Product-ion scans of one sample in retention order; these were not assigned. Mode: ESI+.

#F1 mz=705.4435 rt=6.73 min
m/z 89.062:39; 123.043:18; 133.089:74; 163.077:20; 165.092:18; 166.094:18; 177.117:35; 247.212:33; 291.238:35; 363.189:17; 365.145:660; 366.149:126; 702.431:20; 705.438:999.

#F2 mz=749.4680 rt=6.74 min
m/z 89.061:68; 121.067:34; 123.042:28; 123.084:27; 133.088:78; 165.093:24; 177.115:52; 181.088:30; 195.104:26; 247.211:33; 291.235:32; 365.144:61; 409.230:23; 749.466:999.

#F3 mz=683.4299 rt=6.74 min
m/z 89.062:30; 123.044:27; 133.088:74; 177.118:37; 209.084:26; 247.211:31; 291.239:29; 341.164:27; 341.270:19; 365.146:57; 366.149:26; 407.211:22; 680.414:24; 683.424:999.

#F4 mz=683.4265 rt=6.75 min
m/z 89.062:48; 121.067:23; 123.043:21; 133.089:63; 137.060:21; 144.081:24; 177.117:30; 209.082:33; 237.115:23; 247.211:42; 291.241:28; 365.146:54; 451.240:26; 683.425:999.

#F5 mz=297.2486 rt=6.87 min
m/z 81.072:161; 95.087:319; 107.088:140; 109.103:217; 121.103:114; 123.082:298; 135.119:95; 169.126:185; 169.163:296; 179.073:93; 183.142:999; 184.146:120; 237.116:125; 251.244:108.

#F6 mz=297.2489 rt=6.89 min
m/z 81.071:172; 93.072:224; 95.087:370; 107.087:94; 109.103:264; 121.103:174; 123.083:129; 135.119:134; 153.130:111; 169.162:267; 183.142:999; 184.145:202; 237.115:132; 251.242:158.

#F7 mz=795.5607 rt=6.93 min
m/z 89.061:26; 97.067:20; 123.045:17; 133.088:31; 166.094:18; 177.114:18; 181.089:25; 197.082:13; 209.085:16; 223.100:15; 351.186:12; 793.458:17; 793.543:25; 795.562:999.

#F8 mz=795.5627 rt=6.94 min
m/z 89.061:21; 123.043:11; 123.082:10; 133.089:22; 177.116:14; 181.088:10; 195.105:11; 197.080:10; 209.083:10; 223.101:11; 267.126:12; 793.472:13; 793.707:12; 795.564:999.

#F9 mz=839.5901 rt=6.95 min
m/z 89.061:9; 123.043:12; 123.085:8; 133.089:11; 139.075:8; 177.117:9; 197.084:13; 209.083:10; 237.114:7; 255.122:8; 403.206:7; 837.732:8; 837.985:10; 839.589:999.

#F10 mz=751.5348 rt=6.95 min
m/z 87.045:7; 89.061:10; 123.045:9; 133.090:22; 137.062:8; 166.095:7; 177.115:11; 179.071:8; 181.086:10; 197.086:8; 209.083:14; 221.118:8; 749.520:19; 751.536:999.

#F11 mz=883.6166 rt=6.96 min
m/z 123.045:8; 123.083:10; 133.088:16; 137.061:11; 144.079:6; 195.102:6; 197.083:9; 209.085:11; 211.098:7; 235.138:7; 267.128:6; 295.159:8; 881.508:9; 883.616:999.

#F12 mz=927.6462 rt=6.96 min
m/z 123.046:19; 123.083:11; 137.060:18; 141.058:9; 177.114:9; 181.087:13; 195.104:10; 197.084:9; 237.117:9; 255.125:10; 453.213:9; 497.243:10; 924.043:11; 927.644:999.

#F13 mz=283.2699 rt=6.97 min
m/z 69.071:398; 79.055:362; 81.072:641; 83.087:792; 93.072:893; 95.087:797; 97.067:727; 97.104:620; 107.087:863; 109.104:472; 121.103:999; 135.120:941; 149.135:818; 163.151:369.

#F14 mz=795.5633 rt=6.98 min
m/z 123.083:6; 133.088:7; 137.062:5; 181.088:5; 197.084:6; 795.563:999.

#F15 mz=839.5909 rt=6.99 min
m/z 89.061:7; 123.044:6; 133.089:9; 137.060:6; 177.118:6; 197.082:8; 267.123:5; 839.590:999.

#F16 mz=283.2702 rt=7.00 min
m/z 69.071:506; 79.056:365; 81.072:376; 83.088:825; 93.072:700; 95.088:758; 97.067:652; 97.102:635; 107.088:999; 109.104:381; 121.104:527; 135.120:469; 139.115:295; 149.135:439.

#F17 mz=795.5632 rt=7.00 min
m/z 123.044:6; 795.563:999.

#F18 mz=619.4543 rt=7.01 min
m/z 89.061:8; 123.045:6; 123.083:5; 133.089:6; 413.986:6; 478.001:10; 540.018:27; 558.034:11; 617.434:9; 619.454:999.

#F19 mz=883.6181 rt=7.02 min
m/z 123.082:7; 133.089:12; 177.115:5; 211.098:5; 311.156:6; 751.540:6; 880.663:10; 883.618:999.

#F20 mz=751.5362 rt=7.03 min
m/z 751.536:999.

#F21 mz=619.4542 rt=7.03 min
m/z 478.000:5; 540.019:16; 558.031:6; 619.454:999.

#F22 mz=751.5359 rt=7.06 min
m/z 751.535:999.

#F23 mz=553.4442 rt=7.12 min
m/z 71.087:112; 85.103:206; 89.061:788; 99.046:72; 109.067:73; 123.044:92; 123.084:99; 133.088:999; 137.062:74; 177.116:380; 237.111:82; 267.127:85; 307.162:75; 371.235:94.

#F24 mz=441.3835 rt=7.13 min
m/z 95.088:753; 109.104:551; 121.104:646; 133.104:616; 135.120:643; 149.136:595; 161.136:799; 163.152:999; 175.152:702; 189.169:559; 203.185:869; 215.184:660; 229.201:785; 423.373:573.

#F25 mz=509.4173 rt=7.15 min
m/z 71.087:119; 85.102:330; 87.046:97; 89.062:816; 97.067:102; 123.044:122; 123.082:229; 133.089:999; 137.059:88; 137.099:115; 177.116:310; 209.087:117; 223.100:135; 507.345:117.

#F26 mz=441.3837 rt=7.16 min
m/z 95.088:795; 109.103:593; 121.104:665; 133.104:627; 135.120:769; 147.120:589; 149.136:592; 161.136:865; 163.152:999; 175.152:717; 189.168:596; 203.184:865; 215.185:595; 229.201:768.

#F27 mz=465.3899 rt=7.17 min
m/z 85.104:36; 89.062:141; 109.104:21; 123.083:29; 133.089:147; 137.062:18; 137.099:37; 164.084:18; 165.095:999; 166.097:118; 177.118:23; 179.110:17; 205.129:51; 463.317:17.

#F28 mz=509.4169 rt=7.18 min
m/z 71.087:145; 85.103:233; 89.062:671; 97.068:91; 109.105:93; 123.046:191; 123.082:114; 123.119:94; 133.089:999; 177.115:291; 209.082:144; 251.132:157; 327.210:83; 507.343:100.

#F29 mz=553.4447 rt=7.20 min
m/z 85.103:187; 89.061:708; 123.046:248; 123.083:158; 133.088:999; 177.117:292; 181.087:186; 193.086:157; 197.083:166; 237.115:219; 251.130:216; 295.157:176; 307.156:187; 325.206:339.

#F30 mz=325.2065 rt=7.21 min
m/z 95.089:56; 97.066:107; 107.088:64; 111.082:54; 121.102:77; 123.083:211; 137.099:63; 139.079:70; 149.135:58; 235.138:52; 265.108:52; 269.142:188; 323.151:81; 325.206:999.

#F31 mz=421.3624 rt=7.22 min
m/z 89.062:51; 109.102:26; 123.083:28; 133.088:65; 134.987:140; 152.998:235; 162.983:298; 177.116:25; 180.994:999; 181.998:44; 199.005:92; 237.058:63; 239.155:29; 419.320:30.

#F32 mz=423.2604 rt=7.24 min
m/z 106.991:11; 134.987:182; 152.998:308; 162.983:375; 163.986:17; 171.008:11; 180.994:999; 181.997:40; 182.999:17; 199.005:88; 237.058:45; 255.067:12; 311.133:11.

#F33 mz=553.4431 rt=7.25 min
m/z 89.062:719; 109.104:269; 123.045:532; 123.082:215; 133.089:999; 177.117:218; 181.087:234; 193.089:200; 197.083:173; 235.138:191; 237.117:258; 267.126:209; 279.129:194; 295.121:270.

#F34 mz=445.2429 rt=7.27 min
m/z 165.095:32; 179.072:54; 259.040:43; 287.109:17; 315.103:45; 333.114:29; 343.174:14; 371.168:13; 389.179:55; 443.345:999; 445.243:126.

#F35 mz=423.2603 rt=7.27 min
m/z 89.060:14; 106.992:16; 123.045:13; 123.082:16; 134.987:173; 152.998:310; 162.983:392; 163.988:18; 180.994:999; 181.997:43; 199.005:97; 237.059:43; 237.116:16; 311.133:18.

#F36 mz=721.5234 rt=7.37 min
m/z 99.046:23; 123.043:24; 123.081:31; 133.088:23; 177.115:20; 181.087:25; 195.101:20; 197.082:39; 209.082:29; 223.102:21; 237.117:25; 329.164:28; 451.288:22; 721.523:999.

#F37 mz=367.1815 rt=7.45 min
m/z 121.064:610; 123.043:647; 123.082:999; 137.099:605; 149.100:525; 151.152:488; 179.070:554; 179.107:494; 181.090:814; 193.086:605; 209.083:717; 237.114:766; 293.139:552; 367.179:620.

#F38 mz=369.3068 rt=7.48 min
m/z 95.088:61; 97.067:65; 109.104:79; 111.082:62; 121.066:66; 123.044:149; 123.082:105; 135.082:63; 135.119:58; 137.098:97; 209.085:108; 237.113:111; 367.217:73; 369.306:999.

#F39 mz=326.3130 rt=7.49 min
m/z 83.088:417; 93.071:368; 95.087:692; 97.067:333; 107.087:399; 109.103:464; 111.084:225; 121.067:233; 121.105:606; 123.045:280; 123.083:508; 135.119:303; 308.303:999; 309.285:804.

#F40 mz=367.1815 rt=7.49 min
m/z 95.089:288; 97.067:247; 99.046:242; 109.103:360; 121.104:393; 123.046:293; 123.082:999; 165.056:264; 179.111:243; 209.085:535; 237.115:595; 307.161:235; 365.202:520; 367.186:249.

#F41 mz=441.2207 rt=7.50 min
m/z 95.087:455; 97.067:453; 123.044:883; 123.083:999; 137.060:488; 137.099:560; 139.078:505; 153.092:559; 164.084:449; 165.095:740; 181.087:492; 197.084:452; 209.083:599; 237.115:579.

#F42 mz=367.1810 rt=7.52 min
m/z 111.080:456; 121.067:448; 121.103:587; 123.047:576; 123.083:823; 137.097:404; 153.094:386; 179.071:518; 183.068:761; 209.084:861; 237.117:751; 251.098:366; 365.158:366; 365.202:999.

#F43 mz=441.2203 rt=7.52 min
m/z 109.103:553; 121.102:473; 123.045:918; 123.083:998; 139.078:643; 165.096:999; 181.090:430; 197.084:576; 209.082:841; 221.120:391; 223.099:486; 237.114:827; 295.157:469; 439.240:489.

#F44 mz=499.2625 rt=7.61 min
m/z 95.087:320; 123.044:999; 123.084:539; 137.059:322; 179.072:380; 181.087:579; 197.081:345; 209.084:709; 237.119:347; 251.131:366; 255.127:472; 267.126:455; 295.158:356; 497.289:343.

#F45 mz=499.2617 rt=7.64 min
m/z 99.045:306; 123.043:999; 123.084:633; 137.061:353; 137.099:292; 177.091:424; 179.072:389; 181.086:794; 195.105:450; 209.082:574; 237.116:475; 255.127:322; 311.152:347; 499.262:471.

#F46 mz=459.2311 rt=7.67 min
m/z 97.066:239; 109.067:167; 123.045:224; 123.082:312; 137.061:228; 165.093:266; 181.088:240; 197.083:232; 209.084:141; 237.117:139; 251.131:157; 255.131:176; 269.140:156; 457.360:999.

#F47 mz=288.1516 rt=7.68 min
m/z 99.010:155; 113.026:206; 131.037:225; 147.069:291; 149.048:190; 151.028:164; 171.051:288; 173.030:366; 173.067:999; 174.068:163; 175.046:899; 176.047:145; 187.047:596; 189.062:531.

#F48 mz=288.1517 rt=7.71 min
m/z 99.010:240; 113.026:186; 131.037:313; 147.068:348; 149.048:198; 151.027:171; 171.052:274; 173.031:263; 173.067:968; 174.068:182; 175.046:999; 187.047:651; 189.062:559; 191.043:170.

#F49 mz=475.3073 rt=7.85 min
m/z 111.081:139; 123.044:212; 123.083:252; 165.095:267; 179.071:131; 197.083:348; 209.081:122; 251.051:999; 252.057:131; 307.116:876; 308.118:125; 363.180:858; 364.184:192; 473.338:121.

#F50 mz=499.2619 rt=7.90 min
m/z 123.044:999; 123.083:436; 137.061:317; 151.077:263; 179.072:265; 181.088:604; 193.090:318; 195.104:316; 197.084:269; 209.083:263; 237.117:535; 255.125:270; 295.158:310; 497.282:321.

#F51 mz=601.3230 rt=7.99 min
m/z 123.044:124; 179.072:144; 195.103:103; 197.082:120; 259.042:157; 295.159:102; 315.103:506; 329.164:129; 341.167:105; 471.187:117; 499.255:139; 527.252:213; 545.258:149; 601.323:999.

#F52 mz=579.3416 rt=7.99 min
m/z 123.044:117; 152.998:63; 162.983:112; 180.993:487; 181.087:65; 209.082:75; 216.993:96; 219.010:128; 235.007:290; 237.055:76; 244.990:196; 263.000:999; 264.005:130; 319.063:111.

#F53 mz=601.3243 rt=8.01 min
m/z 123.044:76; 179.072:208; 181.088:111; 195.103:80; 197.083:85; 209.083:80; 259.041:168; 315.104:503; 329.165:118; 471.185:133; 499.253:139; 527.249:240; 545.259:160; 601.325:999.

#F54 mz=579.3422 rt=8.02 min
m/z 123.082:132; 162.981:97; 180.994:523; 193.087:77; 216.995:120; 219.011:112; 235.006:395; 237.059:100; 244.990:155; 263.001:999; 264.002:96; 279.126:78; 319.064:155; 329.162:81.

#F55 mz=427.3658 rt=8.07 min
m/z 109.103:128; 123.044:235; 123.083:220; 137.060:120; 137.099:135; 149.099:176; 163.116:199; 165.094:999; 177.094:208; 191.111:184; 205.127:123; 223.100:140; 237.115:170; 295.155:150.

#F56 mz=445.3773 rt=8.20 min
m/z 97.066:112; 109.103:97; 123.044:171; 123.083:118; 137.098:125; 151.079:91; 165.094:999; 166.098:119; 177.094:179; 179.071:89; 191.110:117; 205.126:99; 237.116:98; 255.126:91.

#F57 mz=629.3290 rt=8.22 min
m/z 123.045:999; 123.083:431; 137.061:726; 139.076:323; 181.087:354; 195.104:363; 197.083:427; 209.083:454; 237.116:503; 253.110:390; 295.160:438; 323.156:344; 327.151:402; 329.164:907.

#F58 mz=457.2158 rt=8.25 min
m/z 109.103:123; 123.043:386; 123.083:165; 137.059:202; 181.088:207; 183.068:123; 197.081:234; 209.083:217; 223.098:131; 237.115:170; 255.127:165; 295.159:111; 325.169:119; 455.344:999.

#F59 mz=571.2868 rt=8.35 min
m/z 123.044:661; 123.084:293; 181.087:356; 195.105:259; 197.083:320; 209.083:232; 223.099:261; 237.114:429; 251.130:262; 253.110:232; 267.126:240; 295.159:266; 329.165:310; 569.417:999.

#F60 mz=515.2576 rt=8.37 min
m/z 97.066:284; 123.044:999; 123.083:425; 137.061:403; 179.073:300; 181.087:479; 193.089:360; 195.104:385; 197.084:472; 209.086:482; 237.117:459; 255.127:437; 267.126:395; 325.170:300.

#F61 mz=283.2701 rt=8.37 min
m/z 93.073:352; 95.086:614; 97.064:460; 107.086:798; 109.066:362; 109.101:521; 119.088:313; 121.101:429; 123.083:999; 125.062:316; 133.104:364; 137.100:614; 139.115:295; 149.098:331.

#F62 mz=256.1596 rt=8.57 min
m/z 95.091:113; 97.066:164; 99.047:165; 105.071:140; 109.103:177; 111.045:112; 111.083:129; 121.104:171; 123.084:469; 135.083:101; 137.098:999; 139.079:209; 149.099:100; 179.110:214.

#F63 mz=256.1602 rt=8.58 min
m/z 93.070:122; 95.087:144; 97.064:127; 109.067:98; 109.103:252; 111.048:101; 119.087:222; 121.103:121; 123.083:243; 137.099:999; 139.078:282; 149.098:128; 160.123:117; 179.110:252.

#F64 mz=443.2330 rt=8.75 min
m/z 109.102:107; 123.044:164; 123.083:190; 135.121:68; 137.061:70; 181.087:92; 193.088:90; 197.083:123; 209.084:76; 233.196:68; 237.116:185; 255.126:112; 287.243:90; 441.383:999.

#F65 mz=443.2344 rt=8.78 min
m/z 109.103:74; 123.044:220; 123.083:122; 137.060:73; 137.098:75; 137.135:81; 165.094:76; 179.072:90; 197.082:116; 209.085:73; 237.116:118; 255.126:93; 287.242:119; 441.383:999.

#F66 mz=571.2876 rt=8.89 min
m/z 123.045:999; 123.083:554; 137.059:574; 181.087:618; 195.103:517; 197.082:737; 209.083:532; 237.115:569; 251.128:394; 253.109:414; 267.126:467; 269.140:416; 311.153:440; 329.165:617.

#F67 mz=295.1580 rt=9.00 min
m/z 93.072:158; 95.086:165; 109.103:215; 119.087:173; 121.102:321; 123.045:439; 123.083:578; 133.105:152; 137.099:149; 179.072:807; 195.105:227; 237.114:999; 293.181:258; 295.158:284.

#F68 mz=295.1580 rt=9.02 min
m/z 95.087:197; 107.087:173; 121.106:174; 123.046:265; 123.082:679; 137.099:181; 145.103:165; 179.072:702; 235.102:161; 235.135:225; 237.115:999; 293.143:295; 293.174:174; 295.156:279.

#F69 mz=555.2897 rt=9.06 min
m/z 123.043:999; 123.083:359; 179.071:314; 181.087:517; 193.088:352; 195.102:347; 197.082:428; 209.082:468; 237.116:666; 253.112:342; 267.124:324; 295.121:332; 295.157:439; 311.152:399.

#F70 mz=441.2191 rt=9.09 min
m/z 109.102:321; 121.064:312; 123.044:999; 123.082:565; 181.088:475; 195.104:402; 197.084:390; 209.082:422; 223.098:342; 235.135:316; 237.114:671; 255.126:524; 267.124:413; 439.239:394.

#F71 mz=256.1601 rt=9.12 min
m/z 95.086:175; 97.066:170; 98.062:113; 99.045:96; 109.067:101; 109.103:241; 111.083:96; 121.104:97; 122.076:169; 123.083:296; 137.098:999; 138.101:140; 139.078:287; 179.110:267.

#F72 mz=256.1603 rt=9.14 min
m/z 95.087:121; 97.066:91; 99.046:86; 107.087:83; 109.102:122; 111.046:94; 119.089:77; 121.069:84; 122.075:81; 123.082:204; 137.098:999; 138.103:76; 139.078:141; 179.110:104.

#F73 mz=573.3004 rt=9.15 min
m/z 123.044:999; 123.083:338; 137.058:498; 177.093:403; 181.088:735; 183.066:377; 195.105:375; 197.083:615; 209.083:468; 237.116:382; 255.127:404; 311.158:349; 329.164:788; 571.478:690.

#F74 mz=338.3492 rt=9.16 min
m/z 83.087:859; 95.088:629; 97.066:638; 97.103:999; 107.088:578; 109.103:541; 111.082:410; 114.093:510; 121.103:922; 135.120:663; 149.135:633; 209.083:410; 321.322:447; 338.350:435.

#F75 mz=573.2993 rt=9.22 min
m/z 123.044:999; 123.083:544; 137.060:714; 181.087:868; 195.104:493; 197.084:478; 209.084:551; 223.098:446; 235.137:437; 237.115:420; 255.125:587; 313.167:431; 329.167:770; 571.484:678.

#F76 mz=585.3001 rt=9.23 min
m/z 123.044:999; 123.083:485; 137.061:374; 181.087:480; 195.104:557; 197.082:497; 209.083:626; 237.116:545; 239.094:351; 255.125:425; 311.151:416; 323.153:490; 329.163:534; 341.167:468.

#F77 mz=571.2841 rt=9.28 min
m/z 123.043:999; 123.082:411; 137.060:474; 179.110:409; 181.086:795; 193.088:390; 195.104:465; 197.082:669; 209.082:638; 237.112:440; 255.128:610; 295.159:433; 329.162:611; 569.307:438.

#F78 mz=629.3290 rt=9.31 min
m/z 123.044:684; 123.083:438; 137.060:449; 181.087:540; 193.087:425; 195.102:351; 197.081:560; 209.082:408; 237.115:516; 255.125:344; 295.159:344; 323.149:415; 325.167:533; 329.163:999.

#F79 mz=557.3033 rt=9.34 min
m/z 97.067:391; 123.043:999; 123.084:879; 137.061:551; 181.087:577; 193.087:462; 195.103:547; 197.082:563; 209.083:482; 237.115:738; 255.123:438; 295.156:507; 311.152:629; 557.302:372.

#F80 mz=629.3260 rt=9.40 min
m/z 123.044:741; 137.060:681; 181.087:450; 195.103:471; 197.081:641; 209.082:630; 237.114:546; 251.131:423; 255.126:828; 295.158:463; 311.153:585; 329.163:999; 341.164:549; 369.197:473.

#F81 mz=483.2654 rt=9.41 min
m/z 109.102:386; 123.044:999; 123.083:476; 137.060:373; 137.098:484; 177.092:406; 179.072:496; 181.087:649; 195.103:397; 197.081:478; 209.083:452; 235.135:469; 237.115:543; 483.265:503.

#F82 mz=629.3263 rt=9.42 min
m/z 123.044:850; 137.060:553; 181.088:378; 193.087:393; 195.102:653; 197.082:604; 209.083:555; 237.114:532; 255.128:527; 311.154:490; 323.154:499; 325.169:506; 329.162:999; 341.161:448.

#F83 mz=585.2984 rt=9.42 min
m/z 97.067:435; 123.043:999; 123.083:465; 137.061:689; 181.088:781; 195.102:464; 197.082:659; 209.083:561; 237.114:414; 255.126:594; 295.158:539; 325.170:489; 329.163:911; 341.163:491.

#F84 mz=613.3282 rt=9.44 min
m/z 123.044:719; 123.082:543; 181.088:796; 195.102:593; 197.082:595; 209.082:562; 237.114:512; 253.108:474; 255.124:506; 295.158:903; 311.151:582; 313.171:419; 329.164:999; 341.164:518.

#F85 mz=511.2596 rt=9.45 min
m/z 97.066:319; 123.043:999; 123.082:437; 137.060:372; 181.087:587; 193.087:373; 195.102:310; 197.083:327; 209.083:597; 237.115:599; 251.131:406; 256.269:470; 267.125:533; 511.259:365.

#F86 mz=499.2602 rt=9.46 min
m/z 97.066:292; 109.103:337; 123.044:999; 123.082:585; 137.060:323; 179.073:291; 181.087:619; 195.102:333; 197.082:449; 237.114:452; 251.132:346; 253.109:276; 255.125:318; 295.159:401.

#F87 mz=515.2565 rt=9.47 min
m/z 97.067:320; 109.066:308; 123.044:999; 123.082:367; 137.060:621; 181.086:759; 195.103:440; 197.082:545; 209.081:470; 237.115:334; 255.126:434; 267.123:394; 283.269:333; 295.157:291.

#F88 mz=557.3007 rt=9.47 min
m/z 123.043:999; 123.083:532; 137.059:548; 177.092:352; 179.071:325; 181.087:540; 195.104:419; 197.081:484; 209.080:472; 223.100:396; 237.115:612; 255.126:349; 295.158:448; 311.152:427.

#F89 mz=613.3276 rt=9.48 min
m/z 123.044:999; 137.058:761; 181.087:538; 193.087:519; 195.103:418; 197.082:401; 209.083:391; 223.098:392; 237.116:457; 295.156:679; 311.152:513; 329.163:596; 341.163:432; 369.196:459.

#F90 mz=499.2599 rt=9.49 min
m/z 97.066:464; 123.044:999; 123.082:443; 137.059:574; 179.072:464; 181.087:670; 193.088:368; 195.103:485; 197.081:485; 209.081:471; 237.115:737; 251.130:407; 255.125:383; 295.156:491.

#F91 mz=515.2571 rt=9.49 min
m/z 123.044:999; 123.082:459; 139.077:285; 181.086:486; 183.066:292; 193.087:296; 195.104:428; 197.082:421; 209.082:436; 237.116:569; 255.125:404; 256.267:412; 283.267:276; 311.154:264.

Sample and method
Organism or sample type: Homo sapiens
Mass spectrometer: maXis
Study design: Untargeted LC-MS/MS of human fecal swab extracts to test swab collection and wash extraction for a feeding study. Samples are fecal swabs, run with extraction blanks and standard mixes.
Sample: method: C18 RP-UHPLC, positive ESI, Bruker maXis Impact HD; extract: 90% ethanol, resuspended in 50% methanol; material: feces (swab extract)
Study: feeding study
Repository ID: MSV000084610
